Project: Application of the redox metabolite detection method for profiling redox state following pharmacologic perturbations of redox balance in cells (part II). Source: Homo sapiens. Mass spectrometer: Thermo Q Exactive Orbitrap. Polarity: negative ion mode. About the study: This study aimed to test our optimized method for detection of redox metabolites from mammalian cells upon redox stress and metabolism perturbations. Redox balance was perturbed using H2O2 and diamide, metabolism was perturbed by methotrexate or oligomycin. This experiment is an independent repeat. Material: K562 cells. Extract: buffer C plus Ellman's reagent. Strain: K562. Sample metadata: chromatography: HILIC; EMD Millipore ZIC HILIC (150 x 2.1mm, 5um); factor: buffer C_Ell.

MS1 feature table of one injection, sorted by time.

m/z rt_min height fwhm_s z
121.030 13.63 9.6e5 57 -
89.024 13.63 4.5e5 15 -
364.027 13.63 2.5e5 14 1
159.528 13.63 2.1e5 13 2
115.040 13.63 1.1e5 352 -
320.083 13.63 7.1e4 11 -
685.101 13.63 6.5e4 9 1
663.117 13.65 1.1e5 8 1
240.052 13.67 5.6e5 11 1
143.108 13.67 5.5e5 7 -
440.022 13.67 2.4e5 13 1
216.052 13.67 2.3e5 13 -
166.023 13.67 2.0e5 177 -
462.005 13.67 1.9e5 13 1
264.952 13.67 1.5e5 138 -
146.046 13.67 8.5e4 24 -
358.010 13.67 7.6e4 11 1
127.004 13.71 1.8e5 26 -
386.009 13.71 6.6e4 15 1
228.932 13.81 7.5e4 13 -
131.083 13.85 3.6e5 7 -
154.999 13.85 5.7e4 50 -
315.046 13.89 1.5e5 10 -
391.041 13.89 6.7e4 12 -
337.028 13.89 6.2e4 9 -
235.079 13.92 2.5e5 11 -
301.051 13.92 1.4e5 9 -
341.193 13.92 1.0e5 8 -
295.034 13.92 7.4e4 11 -
231.948 13.92 6.6e4 16 -
331.011 13.92 6.0e4 7 -
293.064 13.96 4.5e5 14 1
75.009 13.96 1.6e5 313 -
489.158 13.96 1.2e5 11 1
71.014 13.96 1.2e5 271 -
279.069 13.96 7.4e4 11 -
174.017 13.96 5.7e4 87 -
87.009 14.00 2.5e5 105 -
190.036 14.00 6.7e4 37 -
132.030 14.00 6.0e4 46 -
143.108 14.03 5.3e5 15 -
271.081 14.03 3.8e5 38 -
641.291 14.03 1.6e5 29 -
467.176 14.03 1.6e5 38 1
127.999 14.03 1.0e5 41 -
213.085 14.03 9.8e4 43 -
128.035 14.07 9.9e5 6 -
89.025 14.07 4.6e5 28 -
176.028 14.07 4.1e5 89 -
99.009 14.07 2.0e5 168 -
385.163 14.07 1.4e5 31 1
815.402 14.07 1.2e5 26 1
989.515 14.07 8.3e4 22 -
112.988 14.07 8.3e4 15 -
446.197 14.07 6.3e4 16 -
100.040 14.07 6.1e4 83 -
121.030 14.10 8.0e5 15 -
132.086 14.10 5.4e5 11 -
237.125 14.10 4.7e5 89 1
293.176 14.10 3.2e5 138 -
169.099 14.10 2.9e5 37 -
145.014 14.10 2.3e5 43 -
135.971 14.10 1.6e5 161 -
173.094 14.10 1.3e5 17 -
76.970 14.10 1.3e5 358 -
239.140 14.10 1.0e5 81 1
188.020 14.10 8.9e4 57 -
124.040 14.10 7.3e4 78 -
294.135 14.10 6.8e4 42 -
163.025 14.10 6.5e4 83 -
522.331 14.14 9.9e5 19 1
154.062 14.14 3.0e5 43 -
543.312 14.14 2.6e5 26 -
115.004 14.14 1.9e5 81 -
177.029 14.14 6.5e4 85 -
131.088 14.14 6.2e4 17 -
195.051 14.14 6.1e4 43 -
207.139 14.14 5.8e4 39 -
717.426 14.18 3.2e5 24 1
183.113 14.18 2.7e5 22 -
101.024 14.18 2.1e5 194 -
891.539 14.18 1.9e5 17 1
869.557 14.18 1.8e5 17 1
559.276 14.18 1.6e5 25 1
557.306 14.18 8.7e4 17 -
133.087 14.18 7.7e4 28 -
967.535 14.18 7.5e4 22 -
294.180 14.18 6.7e4 70 -
719.402 14.18 5.7e4 19 -
619.308 14.20 5.6e5 25 -
174.102 14.21 7.6e5 22 -
565.294 14.21 3.4e5 28 1
115.076 14.21 3.3e5 26 -
173.112 14.21 3.0e5 24 -
235.122 14.21 2.6e5 98 1
93.035 14.21 1.2e5 350 -
223.029 14.21 9.8e4 26 -
157.082 14.21 8.5e4 19 -
112.988 14.21 7.7e4 9 -
531.336 14.21 7.5e4 13 1
733.392 14.21 7.1e4 17 -
77.274 14.21 7.0e4 17 -
913.520 14.21 6.8e4 24 1
83.014 14.21 5.9e4 91 -
445.194 14.23 3.4e5 30 -
173.098 14.25 2.8e5 19 -
620.311 14.25 1.6e5 23 1
755.375 14.25 7.7e4 28 -
544.314 14.25 7.5e4 21 -
837.386 14.25 6.9e4 15 -
173.116 14.25 6.9e4 15 -
131.088 14.25 6.7e4 11 -
132.080 14.25 6.7e4 22 -
433.175 14.30 8.1e4 29 -
143.108 14.32 5.9e5 13 -
370.203 14.32 3.3e5 31 -
369.188 14.32 1.1e5 29 -
739.408 14.32 1.0e5 28 -
384.193 14.32 9.3e4 38 -
761.391 14.32 8.9e4 28 -
163.062 14.32 8.8e4 345 -
587.275 14.32 7.7e4 12 -
581.259 14.32 7.4e4 30 1
115.004 14.36 1.5e5 70 -
251.094 14.36 1.3e5 37 -
171.103 14.36 1.1e5 348 -
128.035 14.39 1.0e6 17 -
91.022 14.39 8.8e5 22 -
178.060 14.39 3.9e5 46 1
391.181 14.39 3.4e5 17 1
229.062 14.39 2.5e5 43 -
489.158 14.39 1.5e5 21 -
170.997 14.39 1.2e5 135 -
407.145 14.39 8.1e4 19 -
121.030 14.43 7.5e5 17 -
89.025 14.47 4.1e5 39 -
279.069 14.47 7.9e4 26 -
413.163 14.47 6.7e4 15 -
301.051 14.49 1.4e5 28 -
235.079 14.50 2.7e5 22 -
295.034 14.50 9.1e4 21 -
157.087 14.50 7.0e4 345 -
335.027 14.50 6.1e4 24 -
253.077 14.50 5.6e4 25 -
78.959 14.54 1.5e5 31 -
337.028 14.56 6.4e4 27 -
315.046 14.57 1.6e5 26 -
172.958 14.65 1.1e5 158 -
121.030 14.68 7.7e5 57 -
213.982 14.68 2.9e5 28 1
187.120 14.68 1.6e5 24 -
158.944 14.72 1.2e5 20 -
91.022 14.76 8.1e5 20 -
128.035 14.79 9.1e5 61 -
216.929 14.83 1.1e5 92 -
194.906 14.83 8.6e4 59 -
112.988 14.83 6.2e4 18 -
116.929 14.90 9.0e4 63 -
112.937 14.94 9.0e4 11 -
78.959 14.98 1.2e5 7 -
115.077 15.01 3.1e5 39 -
118.952 15.01 1.0e5 223 -
80.965 15.05 1.9e5 39 -
192.920 15.05 1.0e5 199 -
260.893 15.05 6.7e4 115 -
295.886 15.12 6.9e4 26 -
132.868 15.12 5.8e4 26 -
297.883 15.12 5.7e4 14 -
112.988 15.12 5.6e4 9 -
96.970 15.16 5.7e5 9 -
94.993 15.16 2.0e5 72 -
143.108 15.27 5.1e5 50 -
166.055 15.41 3.9e5 352 -
90.971 15.41 2.9e5 122 -
258.892 15.49 7.2e4 169 -
112.988 15.52 6.9e4 39 -
213.982 15.56 4.8e5 33 1
224.916 15.60 1.7e5 237 -
121.030 15.67 7.5e5 11 -
96.970 15.67 5.2e5 11 -
158.944 15.67 1.5e5 219 -
78.959 15.67 1.3e5 15 -
143.108 15.71 5.0e5 33 -
91.022 15.74 8.3e5 79 1
444.948 15.80 2.4e5 25 -
245.954 15.80 1.0e5 23 -
280.874 15.82 6.5e4 85 -
138.002 15.85 5.9e4 24 -
121.030 15.92 6.7e5 28 -
94.993 15.92 2.5e5 53 -
80.965 15.92 1.9e5 103 -
89.024 15.96 3.3e5 13 -
78.959 15.96 1.1e5 18 -
214.000 15.96 7.5e4 153 -
100.986 16.18 2.6e5 210 -
78.959 16.18 1.1e5 24 -
115.077 16.22 2.7e5 11 -
143.108 16.33 5.2e5 20 -
152.927 16.33 9.0e4 186 -
115.077 16.44 3.0e5 13 -
100.986 16.44 2.6e5 68 -
117.019 16.47 1.9e5 99 -
94.981 16.65 9.0e5 64 -
121.030 16.65 6.2e5 53 -
89.024 16.65 3.8e5 28 -
129.019 16.65 2.8e5 149 -
78.959 16.65 1.0e5 57 -
335.017 16.65 7.6e4 235 -
143.108 16.69 4.8e5 22 -
115.077 16.76 3.0e5 33 1
94.993 16.84 3.0e5 35 -
176.942 16.84 8.1e4 228 -
250.948 17.13 1.3e5 155 -
90.971 17.17 3.0e5 175 -
96.970 17.20 4.1e5 9 -
94.993 17.20 3.4e5 26 -
156.943 17.20 2.8e5 243 -
138.020 17.20 1.3e5 42 -
166.054 17.24 4.1e5 193 -
111.009 17.28 1.2e5 96 -
115.076 17.31 3.0e5 20 -
74.994 17.31 7.0e4 265 -
143.108 17.35 4.9e5 35 -
121.030 17.38 4.3e5 11 -
140.966 17.38 6.5e4 158 -
154.960 17.42 6.9e4 226 -
121.030 17.64 4.5e5 13 -
96.970 17.68 3.4e5 13 -
172.971 17.68 1.2e5 201 -
254.919 17.68 1.1e5 153 -
194.953 17.68 1.0e5 158 -
78.959 17.68 7.9e4 61 -
94.981 17.79 7.6e5 13 -
121.030 17.82 4.4e5 24 -
128.035 17.86 7.5e5 13 -
94.993 17.86 3.6e5 37 -
100.986 17.86 3.0e5 39 -
394.966 17.88 6.4e5 31 1
87.045 18.01 1.4e5 77 -
246.930 18.01 7.5e4 127 -
128.035 18.08 8.2e5 28 -
115.077 18.08 2.9e5 35 -
180.958 18.08 8.1e4 232 -
264.908 18.11 9.9e4 65 -
121.030 18.15 4.2e5 9 -
222.915 18.26 2.0e5 233 -
94.993 18.30 4.0e5 44 -
100.986 18.37 3.6e5 22 -
156.909 18.41 1.4e5 22 -
94.981 18.44 8.0e5 35 -
121.030 18.44 4.1e5 9 -
262.908 18.54 1.1e5 114 -
266.929 18.55 1.4e5 12 -
328.880 18.55 1.3e5 35 -
434.844 18.55 1.1e5 7 -
436.845 18.57 9.1e4 9 -
370.873 18.57 7.7e4 14 -
304.901 18.57 6.7e4 14 -
364.874 18.59 1.2e5 9 -
394.852 18.59 9.1e4 10 -
311.892 18.59 8.8e4 9 -
291.895 18.59 8.8e4 13 -
397.860 18.59 8.5e4 11 -
376.866 18.59 8.0e4 10 -
450.842 18.59 6.7e4 10 -
564.792 18.59 6.1e4 8 -
523.820 18.59 5.9e4 10 -
478.858 18.59 5.9e4 12 -
344.877 18.61 7.8e4 11 -
670.757 18.61 5.8e4 9 -
120.972 18.63 1.8e5 94 -
396.862 18.63 7.7e4 8 -
555.809 18.63 6.5e4 7 -
588.794 18.63 5.8e4 7 -
94.981 18.66 8.7e5 41 -
101.061 18.66 1.8e5 352 -
386.881 18.66 8.1e4 9 -
143.108 18.70 5.5e5 87 -
115.076 18.70 3.0e5 17 -
80.965 18.70 1.9e5 101 -
117.019 18.70 1.7e5 63 -
87.045 18.70 1.6e5 39 -
75.009 18.70 1.4e5 42 -
185.112 18.70 1.2e5 348 -
151.040 18.70 9.8e4 204 -
328.880 18.70 7.8e4 10 -
439.863 18.70 7.3e4 11 -
92.022 18.70 6.4e4 149 -
629.787 18.70 5.6e4 10 -
228.943 18.73 1.3e5 6 -
983.677 18.77 1.9e5 9 -
239.060 18.77 1.3e5 6 -
264.160 18.77 1.2e5 6 -
82.975 18.77 1.1e5 6 -
224.916 18.77 9.2e4 10 -
91.022 18.81 1.0e6 170 -
453.850 18.84 6.9e5 17 -
228.920 18.84 4.2e5 9 -
228.943 18.84 3.6e5 4 -
297.047 18.84 1.7e5 10 -
306.922 18.84 1.3e5 11 -
264.908 18.84 1.0e5 4 -
394.966 18.84 9.3e4 4 -
164.964 18.88 4.4e5 23 -
101.989 18.88 2.8e5 13 -
334.917 18.88 1.9e5 21 -
653.796 18.88 1.4e5 6 -
226.018 18.88 1.3e5 9 -
400.833 18.88 1.3e5 11 -
401.370 18.91 1.1e6 18 -
314.900 18.91 1.0e6 16 -
80.012 18.91 8.0e5 34 -
526.828 18.91 7.0e5 6 -
897.709 18.91 5.9e5 21 -
877.712 18.91 5.4e5 19 -
277.925 18.91 4.3e5 5 -
666.282 18.91 3.2e5 17 2
389.877 18.91 2.4e5 6 -
91.638 18.91 2.3e5 17 -
314.919 18.91 1.8e5 19 -
235.122 18.91 1.6e5 9 -
246.898 18.91 1.6e5 11 -
482.872 18.91 1.6e5 6 -
438.866 18.91 1.3e5 6 -
372.894 18.91 1.1e5 9 -
791.744 18.95 6.9e5 19 -
864.723 18.95 6.2e5 19 -
908.711 18.95 5.6e5 17 -
188.930 18.95 5.3e5 17 -
633.297 18.95 4.4e5 13 2
580.313 18.95 3.8e5 11 2
560.318 18.95 3.8e5 14 2
400.896 18.95 3.4e5 17 -
270.942 18.95 3.4e5 21 -
294.921 18.95 3.3e5 6 -
310.935 18.95 3.2e5 15 -
950.692 18.95 3.2e5 13 -
237.932 18.95 3.1e5 11 -
686.281 18.95 3.1e5 19 2
613.301 18.95 2.9e5 18 -
416.900 18.95 2.8e5 11 -
376.907 18.95 2.8e5 18 -
402.884 18.95 2.3e5 6 -
268.932 18.95 2.2e5 5 -
303.909 18.95 2.2e5 9 -
343.897 18.95 2.0e5 19 -
352.863 18.95 1.8e5 4 -
454.353 18.95 1.3e5 9 -
484.851 18.97 8.8e5 18 -
652.791 18.97 6.7e5 19 -
400.890 18.97 9.2e4 15 -
654.792 18.97 6.4e4 13 -
145.984 18.98 9.6e5 30 -
336.901 18.98 9.2e5 21 -
844.727 18.98 8.2e5 30 -
123.971 18.98 6.7e5 28 -
970.687 18.98 6.5e5 17 -
825.732 18.98 5.3e5 17 1
758.758 18.98 5.0e5 15 -
228.920 18.98 4.8e5 9 -
295.405 18.98 4.3e5 16 -
480.853 18.98 3.9e5 17 -
400.841 18.98 3.2e5 11 -
228.923 18.98 3.1e5 4 -
190.955 18.98 2.7e5 21 -
400.846 18.98 1.6e5 15 -
362.892 18.98 1.4e5 24 -
478.858 18.98 1.2e5 6 -
683.443 19.00 2.5e5 20 -
696.774 19.00 1.6e5 23 -
368.885 19.02 5.8e5 19 -
82.975 19.02 4.4e5 9 -
202.953 19.02 4.0e5 26 -
207.953 19.02 3.3e5 23 -
548.829 19.02 2.5e5 15 -
270.929 19.02 1.9e5 9 -
228.916 19.02 1.7e5 4 -
237.125 19.02 1.4e5 4 -
190.944 19.05 1.0e6 21 -
296.908 19.05 8.3e5 21 -
188.931 19.05 5.1e5 19 -
204.971 19.05 3.9e5 28 -
313.918 19.05 3.1e5 15 -
269.928 19.05 2.8e5 5 -
294.887 19.05 2.7e5 19 -
335.398 19.05 1.9e5 6 -
334.876 19.05 1.8e5 4 -
296.919 19.05 1.3e5 14 -
235.170 19.05 1.0e5 6 -
436.845 19.05 9.6e4 6 -
440.892 19.05 9.3e4 6 -
485.855 19.05 8.0e4 6 -
661.452 19.05 7.4e4 9 -
124.972 19.09 5.7e5 28 -
256.927 19.09 2.3e5 22 -
468.856 19.09 1.2e5 6 -
264.160 19.09 1.1e5 6 -
590.816 19.09 7.2e4 9 -
246.898 19.09 7.0e4 4 -
438.866 19.09 6.9e4 17 -
